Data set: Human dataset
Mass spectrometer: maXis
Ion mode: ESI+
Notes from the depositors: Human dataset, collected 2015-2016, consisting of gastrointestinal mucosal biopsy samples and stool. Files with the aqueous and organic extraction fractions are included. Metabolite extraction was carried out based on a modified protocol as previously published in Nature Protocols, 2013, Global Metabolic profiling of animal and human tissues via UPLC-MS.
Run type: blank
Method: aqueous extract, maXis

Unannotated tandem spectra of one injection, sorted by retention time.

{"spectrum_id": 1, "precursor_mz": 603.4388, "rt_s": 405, "Mz": [603.436, 301.137, 322.902, 398.994, 101.061, 525.668, 174.985, 377.297, 186.974, 150.014, 172.026, 332.254, 391.985, 327.225, 450.667, 184.868, 132.985, 187.088, 304.010, 412.951, 280.922, 293.143], "intensity": [100.0, 17.2, 8.6, 7.8, 7.0, 6.9, 6.7, 6.1, 6.0, 5.9, 5.9, 5.8, 5.8, 5.7, 5.7, 5.6, 5.2, 5.2, 5.2, 5.2, 5.1, 5.1]}

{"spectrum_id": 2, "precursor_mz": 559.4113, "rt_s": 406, "Mz": [559.410, 117.963, 395.705, 162.046, 327.023, 328.837, 294.993, 403.070, 553.537, 474.716, 375.711, 500.394, 220.995, 249.158, 298.860, 169.000, 445.118, 463.111, 480.119, 440.096, 301.209, 239.895], "intensity": [100.0, 5.7, 5.2, 5.1, 4.8, 4.8, 4.8, 4.7, 4.7, 4.6, 4.5, 4.4, 4.3, 4.3, 4.3, 4.3, 4.3, 4.3, 4.3, 4.2, 4.1, 4.0]}

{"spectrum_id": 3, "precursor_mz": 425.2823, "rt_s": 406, "Mz": [425.281, 271.169, 362.149, 184.984, 227.051, 334.315, 168.075, 209.076, 141.004, 221.059, 310.804, 202.006, 308.859, 131.942, 312.809, 339.138, 135.979, 165.984, 195.061, 163.088, 174.988, 251.128], "intensity": [100.0, 19.1, 16.8, 16.1, 14.6, 13.7, 13.0, 12.9, 12.5, 12.0, 11.8, 11.6, 11.6, 11.2, 11.2, 11.2, 11.1, 10.4, 10.4, 10.2, 10.2, 10.2]}

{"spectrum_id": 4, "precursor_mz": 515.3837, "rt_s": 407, "Mz": [515.385, 257.241, 145.121, 294.965, 401.132, 239.231, 246.825, 151.143, 234.026, 266.927, 194.988, 219.063, 281.231, 109.100, 133.097, 322.993, 236.991, 115.963, 155.185, 186.973, 120.081, 284.943], "intensity": [100.0, 46.9, 20.5, 18.4, 16.9, 13.7, 12.7, 11.8, 11.6, 11.4, 11.3, 11.1, 10.3, 10.1, 10.1, 9.9, 9.6, 9.4, 9.4, 9.4, 9.1, 9.1]}

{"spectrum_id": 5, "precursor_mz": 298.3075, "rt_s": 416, "Mz": [298.309, 115.961, 233.895, 117.958, 122.103, 135.116, 170.105, 193.197, 195.075, 133.100, 201.019, 123.115, 226.215, 232.873, 145.098, 154.125, 237.109, 280.300, 210.886, 253.244, 256.255, 173.152], "intensity": [100.0, 16.5, 14.0, 13.3, 12.1, 12.1, 11.2, 10.9, 10.7, 10.4, 10.4, 10.0, 9.8, 9.5, 9.1, 9.1, 9.1, 9.1, 8.9, 8.9, 8.9, 8.8]}

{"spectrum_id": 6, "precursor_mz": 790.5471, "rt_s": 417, "Mz": [184.072, 605.545, 606.543, 185.075, 339.285, 603.541, 111.122, 247.243, 788.616, 514.626, 163.111, 98.984, 647.938, 167.142, 185.117, 341.301, 284.810, 507.378, 708.193, 158.201, 432.751, 451.825], "intensity": [100.0, 52.7, 21.5, 10.9, 8.1, 7.4, 7.3, 6.8, 6.5, 5.9, 5.8, 5.4, 5.4, 5.3, 5.3, 5.2, 5.1, 5.0, 5.0, 4.9, 4.9, 4.9]}

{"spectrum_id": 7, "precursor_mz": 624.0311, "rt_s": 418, "Mz": [622.028, 540.003, 477.987, 558.013, 475.991, 393.968, 624.031, 455.986, 415.970], "intensity": [100.0, 12.3, 5.3, 4.1, 3.0, 2.9, 2.5, 2.4, 2.2]}

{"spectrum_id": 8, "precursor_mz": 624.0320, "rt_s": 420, "Mz": [622.029, 540.005, 477.988, 558.015, 393.969, 475.991, 624.033, 455.985, 415.972, 413.974, 541.006], "intensity": [100.0, 13.1, 5.4, 4.8, 3.4, 3.1, 2.8, 2.5, 2.1, 2.1, 2.0]}

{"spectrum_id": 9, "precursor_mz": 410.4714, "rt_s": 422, "Mz": [410.474, 366.359, 120.986, 169.025, 158.999, 282.911, 133.928, 242.279, 395.299, 285.865, 131.992, 324.104, 128.961, 100.110, 352.211, 154.996, 277.216, 273.098, 244.923, 307.137, 126.973, 265.268], "intensity": [100.0, 17.8, 13.6, 12.1, 11.2, 11.2, 11.1, 11.1, 10.6, 10.4, 10.2, 10.2, 10.1, 9.9, 9.9, 9.7, 9.2, 9.1, 8.9, 8.7, 8.6, 8.6]}

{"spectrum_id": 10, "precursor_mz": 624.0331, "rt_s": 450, "Mz": [622.029, 540.004, 477.989, 393.970, 558.015, 475.993, 413.976, 331.953, 455.987, 624.033], "intensity": [100.0, 14.7, 6.1, 4.2, 4.0, 3.0, 2.3, 2.3, 2.2, 2.2]}

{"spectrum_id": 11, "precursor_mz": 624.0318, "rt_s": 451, "Mz": [622.029, 540.005, 477.988, 558.015, 475.992, 455.987, 393.969, 624.033, 413.975, 415.970, 331.953], "intensity": [100.0, 14.5, 6.0, 5.2, 4.1, 3.0, 2.9, 2.7, 2.5, 2.4, 2.1]}

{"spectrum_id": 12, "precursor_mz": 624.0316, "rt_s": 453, "Mz": [622.029, 540.005, 477.987, 558.016, 393.970, 475.992, 455.986, 413.976, 331.952, 541.008, 624.035], "intensity": [100.0, 13.0, 4.9, 4.7, 3.3, 3.2, 2.9, 2.7, 2.6, 2.2, 2.1]}

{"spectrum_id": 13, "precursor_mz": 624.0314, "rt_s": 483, "Mz": [622.029, 540.005, 477.988, 558.014, 393.970, 455.985, 475.991, 624.032], "intensity": [100.0, 12.8, 5.5, 3.8, 3.3, 3.0, 3.0, 2.0]}

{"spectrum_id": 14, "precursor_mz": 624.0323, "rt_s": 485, "Mz": [622.029, 540.005, 477.987, 558.014, 393.970, 475.992, 624.031], "intensity": [100.0, 11.4, 4.7, 4.2, 3.1, 2.4, 2.4]}

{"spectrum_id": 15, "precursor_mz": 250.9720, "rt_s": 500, "Mz": [115.959, 133.969, 170.952, 192.914, 117.959, 156.984, 215.791, 87.008, 126.967, 160.956, 177.911, 227.957, 171.910, 118.996, 149.909, 162.096, 225.860, 116.959, 140.911, 174.899, 225.893, 113.965], "intensity": [100.0, 27.4, 14.3, 6.8, 6.6, 6.4, 6.0, 5.9, 5.9, 5.7, 5.6, 5.5, 5.4, 5.3, 5.3, 5.1, 5.1, 4.9, 4.9, 4.6, 4.6, 4.5]}

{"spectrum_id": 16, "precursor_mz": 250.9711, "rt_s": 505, "Mz": [115.959, 133.970, 116.958, 113.962, 117.998, 114.962, 126.983, 169.929, 152.953, 170.961, 248.087, 222.058, 104.106, 151.980, 168.926, 188.967, 201.952, 202.975, 173.983, 190.887, 226.949, 98.987], "intensity": [100.0, 39.4, 15.5, 14.3, 10.1, 8.2, 7.0, 6.9, 6.6, 6.3, 6.3, 6.2, 6.0, 6.0, 6.0, 6.0, 6.0, 6.0, 5.9, 5.8, 5.8, 5.7]}

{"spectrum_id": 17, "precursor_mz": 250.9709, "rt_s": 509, "Mz": [115.959, 133.970, 113.963, 151.979, 169.989, 115.863, 185.921, 209.941, 179.921, 116.963, 130.981, 152.945, 236.874, 224.932, 166.917, 229.938, 167.943, 225.929, 146.874, 207.074, 117.960, 99.948], "intensity": [100.0, 23.3, 12.6, 8.2, 7.7, 7.4, 6.9, 5.2, 5.1, 4.9, 4.9, 4.9, 4.8, 4.7, 4.7, 4.7, 4.6, 4.6, 4.5, 4.5, 4.4, 4.3]}

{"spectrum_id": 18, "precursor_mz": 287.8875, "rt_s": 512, "Mz": [190.871, 208.883, 226.890, 172.860, 200.866, 202.870, 180.884, 188.876, 175.907, 156.866, 227.891, 179.877, 174.899, 113.961, 199.871, 192.908, 188.953, 269.952, 148.088, 179.903, 225.958, 281.827], "intensity": [100.0, 40.3, 34.6, 32.2, 30.4, 21.8, 20.9, 20.0, 17.9, 17.5, 17.4, 15.4, 14.7, 13.2, 12.5, 11.9, 11.8, 11.6, 11.5, 11.5, 11.0, 11.0]}

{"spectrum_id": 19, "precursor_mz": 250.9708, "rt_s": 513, "Mz": [115.959, 133.969, 113.965, 114.963, 116.961, 141.939, 157.857, 150.058, 202.974, 152.864, 99.987, 109.143, 247.024, 140.008, 131.973, 151.980, 218.871, 130.166, 158.922, 170.957, 151.024, 201.881], "intensity": [100.0, 28.6, 12.1, 6.8, 5.2, 4.8, 4.8, 4.7, 4.6, 4.4, 4.2, 4.1, 4.1, 3.9, 3.8, 3.8, 3.8, 3.7, 3.7, 3.7, 3.6, 3.5]}

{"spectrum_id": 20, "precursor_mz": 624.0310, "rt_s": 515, "Mz": [622.029, 540.004, 477.987, 558.014, 393.968, 475.992, 455.985, 624.031, 413.975], "intensity": [100.0, 11.0, 4.9, 3.6, 3.1, 3.0, 2.4, 2.2, 2.1]}

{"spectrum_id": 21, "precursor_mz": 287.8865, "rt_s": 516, "Mz": [190.870, 226.888, 172.863, 208.883, 201.861, 191.875, 180.886, 189.874, 113.963, 144.867, 222.906, 202.878, 176.971, 192.910, 211.887, 143.856, 207.889, 219.060, 194.873, 220.910, 237.875, 176.860], "intensity": [100.0, 42.2, 41.8, 37.3, 29.2, 20.8, 19.1, 18.1, 16.5, 14.8, 14.5, 13.8, 13.2, 12.9, 12.7, 12.5, 12.2, 11.9, 11.7, 11.7, 11.7, 11.6]}

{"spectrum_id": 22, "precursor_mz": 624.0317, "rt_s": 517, "Mz": [622.029, 540.004, 477.987, 558.015, 393.969, 624.031, 475.992, 455.985], "intensity": [100.0, 12.0, 4.9, 4.8, 3.2, 2.8, 2.8, 2.6]}

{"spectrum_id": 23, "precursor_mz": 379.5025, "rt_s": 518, "Mz": [115.959, 355.191, 331.214, 133.969, 204.889, 337.182, 247.934, 335.164, 229.921, 336.169, 298.869, 296.931, 222.904, 267.944, 248.977, 269.935, 249.897, 331.950, 205.068, 279.104, 373.963, 353.175], "intensity": [100.0, 47.9, 32.0, 30.8, 29.5, 29.5, 26.9, 26.7, 23.9, 23.7, 23.4, 22.2, 20.0, 19.8, 19.4, 18.5, 18.3, 18.3, 18.1, 17.4, 17.2, 16.1]}

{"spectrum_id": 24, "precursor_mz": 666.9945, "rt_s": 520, "Mz": [622.026, 540.000, 623.028, 582.009, 602.018, 541.010, 457.993, 624.043, 475.990, 549.609, 330.709, 624.023, 335.174, 551.004, 290.928, 393.970, 558.008, 455.315, 158.988, 159.984, 374.963, 304.944], "intensity": [100.0, 16.5, 15.6, 5.2, 5.2, 4.5, 4.3, 4.3, 3.9, 3.8, 3.7, 3.5, 3.3, 3.1, 3.0, 3.0, 3.0, 2.9, 2.8, 2.8, 2.7, 2.7]}

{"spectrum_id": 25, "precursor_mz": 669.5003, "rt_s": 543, "Mz": [622.026, 623.029, 540.007, 602.029, 624.027, 603.029, 455.994, 415.960, 453.870, 477.986, 649.505, 649.009, 306.373, 306.947, 114.103, 154.834, 457.980, 270.012, 410.844, 548.887, 247.931, 604.036], "intensity": [100.0, 21.3, 14.2, 10.6, 6.7, 5.9, 5.8, 5.3, 5.0, 4.8, 4.5, 4.2, 4.2, 4.1, 4.0, 4.0, 4.0, 3.9, 3.9, 3.9, 3.8, 3.8]}

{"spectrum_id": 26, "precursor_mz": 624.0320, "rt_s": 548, "Mz": [622.029, 540.004, 477.987, 558.015, 393.969, 475.992, 455.985, 413.975, 624.031], "intensity": [100.0, 12.6, 5.2, 4.9, 3.1, 3.0, 2.5, 2.3, 2.2]}

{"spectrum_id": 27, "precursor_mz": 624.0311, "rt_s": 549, "Mz": [622.029, 540.005, 477.987, 558.015, 393.969, 475.992, 455.985, 413.975, 624.032], "intensity": [100.0, 11.6, 4.7, 3.7, 3.2, 2.9, 2.8, 2.4, 2.0]}

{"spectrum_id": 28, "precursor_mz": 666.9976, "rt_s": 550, "Mz": [622.027, 623.023, 540.002, 581.999, 602.029, 477.984, 624.026, 415.964, 393.974, 628.965, 200.018, 642.084, 210.959, 616.367, 333.958, 455.989, 156.887, 654.017, 125.989, 485.774, 620.712, 638.975], "intensity": [100.0, 18.3, 10.7, 7.2, 6.1, 5.4, 5.4, 5.2, 5.1, 3.9, 3.8, 3.8, 3.8, 3.8, 3.7, 3.7, 3.6, 3.5, 3.5, 3.5, 3.5, 3.3]}

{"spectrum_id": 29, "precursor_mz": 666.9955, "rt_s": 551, "Mz": [622.026, 623.023, 540.002, 624.024, 475.988, 500.264, 621.730, 389.983, 602.017, 492.161, 188.020, 353.960, 519.997, 525.498, 414.033, 428.475, 464.951, 152.054, 626.336, 278.915, 458.982, 461.750], "intensity": [100.0, 16.4, 12.4, 4.8, 4.5, 3.3, 3.2, 2.9, 2.9, 2.5, 2.4, 2.4, 2.4, 2.4, 2.4, 2.3, 2.3, 2.3, 2.3, 2.2, 2.2, 2.2]}

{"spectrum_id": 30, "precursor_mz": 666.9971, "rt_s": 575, "Mz": [622.027, 623.031, 602.032, 540.004, 198.089, 621.959, 57.962, 154.044, 417.218, 455.974, 417.970, 291.679, 136.076, 329.950, 558.828, 388.218, 638.981, 129.102, 300.983, 464.099, 563.292, 618.496], "intensity": [100.0, 17.1, 10.5, 8.2, 7.3, 7.1, 6.0, 6.0, 5.9, 5.9, 5.8, 5.4, 5.3, 5.3, 5.3, 5.2, 5.2, 5.1, 5.1, 5.1, 5.1, 5.1]}

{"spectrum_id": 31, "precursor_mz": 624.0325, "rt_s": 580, "Mz": [622.029, 540.004, 477.987, 558.015, 393.970, 475.992, 455.986, 331.952, 624.031], "intensity": [100.0, 11.8, 4.6, 3.7, 3.6, 2.9, 2.5, 2.0, 2.0]}

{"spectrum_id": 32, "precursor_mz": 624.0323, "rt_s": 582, "Mz": [622.030, 540.005, 558.014, 477.988, 393.969, 455.986, 624.031, 475.993, 413.975], "intensity": [100.0, 11.4, 4.0, 3.9, 2.7, 2.4, 2.4, 2.3, 2.1]}

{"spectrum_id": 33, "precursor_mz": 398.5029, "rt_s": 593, "Mz": [115.961, 393.963, 247.930, 133.972, 254.927, 131.972, 373.964, 243.944, 316.981, 351.955, 290.928, 113.964, 204.970, 229.922, 395.956, 116.973, 161.965, 271.928, 183.982, 319.193, 287.946, 101.004], "intensity": [100.0, 46.0, 17.7, 17.5, 16.6, 16.5, 13.5, 13.2, 12.2, 12.2, 12.0, 11.8, 11.0, 10.5, 10.2, 10.0, 10.0, 9.8, 9.5, 9.4, 9.2, 8.9]}

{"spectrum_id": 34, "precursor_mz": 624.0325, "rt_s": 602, "Mz": [622.029, 540.005, 477.988, 558.014, 393.970, 475.992, 455.986, 624.032, 415.971, 413.975], "intensity": [100.0, 12.0, 5.0, 4.0, 3.0, 2.7, 2.5, 2.3, 2.3, 2.1]}

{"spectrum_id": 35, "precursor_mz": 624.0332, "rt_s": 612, "Mz": [622.029, 540.005, 477.988, 558.017, 475.993, 393.970, 455.987, 624.031, 415.971], "intensity": [100.0, 11.8, 4.8, 3.3, 2.9, 2.7, 2.3, 2.0, 2.0]}

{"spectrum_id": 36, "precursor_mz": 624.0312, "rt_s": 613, "Mz": [622.029, 540.005, 477.987, 558.015, 475.992, 455.985, 393.969, 413.976], "intensity": [100.0, 11.5, 5.3, 3.8, 3.3, 3.1, 2.9, 2.2]}

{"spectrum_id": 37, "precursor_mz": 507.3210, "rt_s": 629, "Mz": [507.322, 254.929, 128.075, 370.921, 390.058, 387.232, 505.342, 148.089, 176.064, 186.083, 339.211, 235.985, 400.757, 434.292, 384.897, 405.118, 239.033, 269.819, 207.934, 217.026, 304.098, 319.225], "intensity": [100.0, 14.1, 10.2, 10.0, 9.9, 9.7, 9.0, 8.8, 8.7, 8.5, 8.5, 8.4, 8.2, 8.2, 8.1, 8.1, 7.9, 7.9, 7.8, 7.8, 7.8, 7.8]}

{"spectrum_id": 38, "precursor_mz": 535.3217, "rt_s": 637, "Mz": [535.320, 309.183, 325.029, 435.092, 380.030, 212.913, 389.736, 155.042, 282.976, 113.001, 229.074, 133.974, 313.033, 410.691, 475.199, 521.669, 239.094, 390.784, 533.815, 140.079, 242.877, 371.043], "intensity": [100.0, 8.7, 8.7, 8.6, 8.5, 8.1, 8.1, 7.9, 7.9, 7.8, 7.7, 7.6, 7.6, 7.6, 7.6, 7.6, 7.4, 7.4, 7.4, 7.3, 7.3, 7.3]}

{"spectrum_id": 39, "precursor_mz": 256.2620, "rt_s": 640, "Mz": [256.262, 117.962, 210.882, 115.965, 174.103, 226.898, 185.010, 254.144, 192.874, 172.993, 178.997, 141.022, 202.872, 133.975, 118.966, 228.890, 157.984, 172.172, 194.868, 117.073, 128.980, 128.996], "intensity": [100.0, 27.1, 22.9, 22.1, 19.4, 18.3, 18.0, 18.0, 17.8, 17.6, 15.8, 15.4, 14.9, 13.8, 13.2, 13.2, 13.1, 12.9, 12.7, 12.2, 12.2, 12.2]}

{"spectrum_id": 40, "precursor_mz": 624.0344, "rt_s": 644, "Mz": [622.031, 540.007, 477.989, 558.017, 393.971, 475.994, 624.035, 455.988], "intensity": [100.0, 11.1, 4.2, 3.4, 3.1, 2.9, 2.1, 2.1]}

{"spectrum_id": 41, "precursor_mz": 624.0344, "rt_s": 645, "Mz": [622.032, 540.007, 477.990, 558.019, 393.971, 455.987, 475.994, 624.036, 413.977], "intensity": [100.0, 10.8, 5.3, 4.4, 3.3, 2.8, 2.8, 2.1, 2.1]}

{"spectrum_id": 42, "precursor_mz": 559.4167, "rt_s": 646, "Mz": [559.418, 168.036, 287.085, 203.875, 124.084, 387.348, 115.965, 219.172, 447.252, 266.963, 518.362, 259.113, 314.147, 425.762, 473.085, 475.271, 254.184, 287.203, 202.866, 340.965, 245.189, 322.974], "intensity": [100.0, 6.8, 5.9, 5.8, 5.7, 5.7, 5.5, 5.1, 5.1, 5.0, 5.0, 4.8, 4.8, 4.8, 4.8, 4.8, 4.7, 4.7, 4.6, 4.6, 4.5, 4.5]}

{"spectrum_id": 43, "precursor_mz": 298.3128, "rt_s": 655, "Mz": [298.313, 107.086, 102.093, 210.883, 230.895, 256.274, 199.162, 201.187, 228.235, 109.104, 183.116, 235.902, 116.108, 192.867, 136.993, 243.222, 109.072, 258.783, 291.107, 191.011, 233.905, 210.922], "intensity": [100.0, 12.9, 12.2, 10.2, 8.8, 7.7, 7.5, 7.2, 7.2, 7.0, 7.0, 6.5, 6.4, 6.4, 6.3, 6.3, 6.0, 6.0, 6.0, 5.9, 5.9, 5.7]}

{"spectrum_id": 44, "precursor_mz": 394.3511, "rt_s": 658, "Mz": [394.352, 134.097, 323.268, 322.258, 349.244, 303.227, 323.335, 115.965, 375.754, 197.058, 189.020, 282.220, 151.154, 133.090, 151.007, 156.981, 135.103, 179.013, 203.055, 248.900, 336.268, 223.103], "intensity": [100.0, 14.5, 4.1, 3.8, 3.2, 2.0, 1.9, 1.8, 1.7, 1.5, 1.5, 1.5, 1.4, 1.4, 1.3, 1.3, 1.3, 1.3, 1.3, 1.3, 1.3, 1.3]}

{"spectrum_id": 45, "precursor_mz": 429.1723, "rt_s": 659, "Mz": [415.160, 429.173, 177.983, 416.157, 269.095, 178.991, 415.432, 213.093, 181.000, 203.997, 254.152, 103.958, 219.068, 305.783, 417.164, 176.005, 189.014, 381.156, 284.112, 144.981, 208.140, 351.279], "intensity": [100.0, 94.7, 84.2, 79.0, 64.0, 62.3, 59.7, 58.8, 57.9, 56.2, 53.5, 52.6, 52.6, 50.9, 50.0, 49.1, 49.1, 49.1, 48.2, 47.4, 46.5, 46.5]}

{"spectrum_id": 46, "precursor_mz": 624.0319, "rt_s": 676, "Mz": [622.029, 540.005, 558.015, 477.989, 393.969, 475.992, 455.987, 413.975, 331.950, 624.032, 415.972, 541.008], "intensity": [100.0, 13.5, 5.8, 5.6, 3.8, 3.8, 3.0, 3.0, 2.5, 2.3, 2.2, 2.1]}

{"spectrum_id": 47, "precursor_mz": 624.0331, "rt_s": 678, "Mz": [622.028, 540.005, 477.988, 558.015, 475.993, 393.969, 455.986, 624.032, 415.973, 331.953, 413.977], "intensity": [100.0, 15.5, 5.7, 4.0, 3.4, 3.3, 3.0, 2.9, 2.2, 2.2, 2.0]}

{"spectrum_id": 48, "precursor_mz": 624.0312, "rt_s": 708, "Mz": [622.029, 540.005, 477.988, 558.015, 393.971, 475.991, 455.987, 331.953], "intensity": [100.0, 12.7, 5.8, 4.7, 2.8, 2.7, 2.7, 2.3]}

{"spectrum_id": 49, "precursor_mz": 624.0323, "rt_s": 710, "Mz": [622.029, 540.004, 477.988, 558.015, 393.969, 475.992, 413.975, 624.032, 455.986], "intensity": [100.0, 11.0, 4.7, 3.5, 3.1, 2.7, 2.5, 2.4, 2.3]}

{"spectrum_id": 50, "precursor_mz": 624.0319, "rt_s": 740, "Mz": [622.028, 540.004, 477.987, 558.013, 455.986, 393.969, 475.991, 413.975], "intensity": [100.0, 11.1, 4.7, 4.1, 3.0, 3.0, 2.6, 2.5]}

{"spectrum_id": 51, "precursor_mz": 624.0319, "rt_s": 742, "Mz": [622.029, 540.004, 477.988, 558.014, 393.969, 475.992, 455.984, 624.031], "intensity": [100.0, 11.4, 4.3, 4.0, 3.1, 2.8, 2.4, 2.0]}

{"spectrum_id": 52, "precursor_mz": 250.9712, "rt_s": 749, "Mz": [115.959, 133.969, 113.963, 117.959, 114.960, 51.022, 131.975, 185.930, 127.991, 134.974, 97.990, 116.873, 168.926, 116.960, 152.944, 184.963, 151.981, 149.983, 118.991, 203.934, 105.872, 156.884], "intensity": [100.0, 30.5, 12.7, 7.9, 6.7, 5.8, 5.6, 5.1, 4.7, 4.5, 4.2, 4.2, 4.2, 4.1, 4.0, 4.0, 3.9, 3.8, 3.7, 3.7, 3.7, 3.7]}

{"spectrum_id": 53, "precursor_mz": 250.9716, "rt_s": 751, "Mz": [115.959, 133.970, 114.962, 116.960, 113.962, 227.958, 190.874, 198.924, 135.957, 172.894, 156.889, 124.866, 139.008, 133.998, 97.992, 152.939, 188.964, 200.936, 235.850, 123.076, 138.980, 188.903], "intensity": [100.0, 25.8, 10.0, 10.0, 9.5, 8.1, 7.7, 6.3, 5.6, 5.0, 4.7, 4.6, 4.6, 4.4, 4.2, 4.2, 4.1, 4.1, 4.1, 4.0, 4.0, 4.0]}

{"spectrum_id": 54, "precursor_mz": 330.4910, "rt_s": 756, "Mz": [190.872, 226.893, 208.882, 172.860, 246.859, 200.864, 264.874, 218.867, 191.870, 254.888, 173.861, 202.871, 228.869, 201.863, 282.880, 236.882, 238.894, 45.963, 156.865, 166.947, 214.185, 280.897], "intensity": [100.0, 96.0, 89.2, 78.5, 44.7, 42.8, 31.0, 29.6, 25.2, 19.9, 19.3, 18.5, 16.7, 16.3, 15.7, 11.3, 10.6, 9.3, 9.3, 9.3, 9.0, 8.9]}

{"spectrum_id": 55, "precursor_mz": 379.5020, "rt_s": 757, "Mz": [115.958, 133.971, 355.186, 229.921, 212.918, 335.169, 352.937, 313.208, 160.901, 193.066, 246.917, 125.991, 351.964, 331.136, 222.900, 254.926, 355.950, 316.936, 167.997, 247.926, 269.934, 295.976], "intensity": [100.0, 41.3, 22.3, 20.7, 19.8, 17.7, 17.3, 16.4, 15.8, 15.5, 15.1, 14.8, 14.8, 14.5, 13.4, 12.7, 12.7, 12.5, 12.4, 12.1, 12.1, 12.1]}

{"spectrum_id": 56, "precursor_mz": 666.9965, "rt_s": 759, "Mz": [622.026, 623.027, 540.003, 477.983, 602.026, 413.985, 558.021, 475.995, 214.919, 534.955, 269.002, 541.009, 525.134, 497.219, 217.001, 433.711, 455.862, 540.112, 332.935, 359.755, 583.014, 284.912], "intensity": [100.0, 23.4, 12.3, 6.2, 6.1, 3.6, 3.6, 3.4, 2.9, 2.9, 2.8, 2.8, 2.6, 2.5, 2.5, 2.4, 2.4, 2.4, 2.4, 2.4, 2.4, 2.3]}

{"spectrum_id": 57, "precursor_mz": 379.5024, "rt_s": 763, "Mz": [115.959, 335.167, 331.954, 229.920, 355.188, 331.210, 113.968, 205.065, 204.891, 133.970, 268.928, 295.192, 246.983, 245.929, 240.909, 176.891, 350.940, 353.957, 313.204, 271.925, 311.948, 183.014], "intensity": [100.0, 34.6, 30.1, 22.6, 22.0, 21.7, 20.6, 20.6, 20.4, 20.2, 20.0, 19.5, 19.3, 18.6, 18.4, 17.7, 17.7, 17.7, 16.4, 16.0, 15.8, 15.3]}

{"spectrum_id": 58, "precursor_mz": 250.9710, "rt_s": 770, "Mz": [115.959, 133.969, 113.963, 97.988, 131.973, 117.957, 197.913, 116.964, 155.037, 128.829, 224.890, 99.012, 226.955, 207.973, 219.875, 211.873, 220.131, 136.900, 155.972, 193.970, 134.974, 136.872], "intensity": [100.0, 49.0, 22.4, 15.0, 13.8, 11.4, 10.3, 9.4, 9.0, 8.8, 8.7, 8.3, 8.3, 8.1, 8.1, 8.0, 7.8, 7.7, 7.7, 7.7, 7.6, 7.6]}

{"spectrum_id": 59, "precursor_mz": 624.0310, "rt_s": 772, "Mz": [622.029, 540.004, 477.987, 558.014, 393.969, 475.992, 455.986, 413.974, 624.031], "intensity": [100.0, 12.1, 4.9, 3.7, 3.1, 2.8, 2.2, 2.1, 2.1]}

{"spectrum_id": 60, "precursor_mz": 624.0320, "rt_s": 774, "Mz": [622.029, 540.005, 477.987, 558.014, 393.968, 475.992, 455.985], "intensity": [100.0, 11.4, 4.7, 3.8, 2.8, 2.6, 2.5]}
